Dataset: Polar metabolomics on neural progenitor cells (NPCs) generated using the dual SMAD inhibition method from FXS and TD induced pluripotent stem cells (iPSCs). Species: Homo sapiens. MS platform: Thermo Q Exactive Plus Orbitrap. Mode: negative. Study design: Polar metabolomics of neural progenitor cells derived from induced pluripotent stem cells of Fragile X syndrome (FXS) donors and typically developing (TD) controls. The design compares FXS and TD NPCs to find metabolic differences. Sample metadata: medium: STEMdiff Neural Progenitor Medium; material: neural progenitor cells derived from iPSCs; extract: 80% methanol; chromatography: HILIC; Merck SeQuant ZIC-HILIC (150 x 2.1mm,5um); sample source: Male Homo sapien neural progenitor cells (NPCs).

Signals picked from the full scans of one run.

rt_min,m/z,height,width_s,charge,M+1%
14.44,133.051,2.6e6,20,-,-
14.44,150.066,2.5e6,30,-,-
14.44,159.066,2.5e6,29,-,-
14.44,175.062,2.5e6,29,1,10
14.44,171.067,2.4e6,30,1,10
14.44,186.078,1.9e6,27,1,9
14.44,189.077,1.9e6,29,1,9
14.44,162.066,1.8e6,29,1,11
14.44,147.066,1.8e6,30,-,-
14.44,149.046,1.8e6,29,1,8
14.44,187.062,1.7e6,29,1,8
14.44,93.008,1.7e6,29,-,-
14.44,137.034,1.6e6,29,-,-
14.44,119.024,1.6e6,27,-,-
14.44,90.008,1.5e6,29,-,-
14.44,173.046,1.5e6,27,-,-
14.44,161.046,1.4e6,29,-,-
14.44,160.051,1.4e6,29,-,-
14.44,202.073,1.4e6,29,1,8
14.52,81.044,2.4e6,91,1,5
14.52,98.023,2.1e6,83,-,-
14.54,122.035,4.0e6,7,-,-
14.78,91.029,4.1e6,14,-,-
14.78,136.050,3.8e6,4,-,-
14.78,92.024,3.0e6,14,-,-
14.78,98.023,1.9e6,26,-,-
15.12,91.029,3.6e6,13,-,-
15.12,92.024,2.2e6,10,-,-
15.31,106.040,2.6e7,6,-,-
15.31,91.029,4.1e6,62,-,-
15.31,136.050,3.0e6,19,-,-
15.31,92.024,2.3e6,20,-,-
15.31,90.008,1.5e6,14,-,-
15.41,98.023,1.4e6,17,-,-
15.60,105.044,1.6e6,9,-,-
15.62,98.023,1.9e6,13,1,4
15.62,121.028,1.8e6,30,-,-
15.84,106.040,2.1e7,6,-,-
15.84,122.035,3.9e6,23,-,-
16.01,122.035,3.7e6,12,-,-
16.01,98.023,1.9e6,36,-,-
16.06,121.028,1.7e6,36,1,6
16.08,123.044,2.3e6,33,-,-
16.22,106.040,2.1e7,7,-,-
16.22,122.035,4.4e6,10,-,-
16.22,136.050,3.5e6,40,-,-
16.22,93.008,1.7e6,36,-,-
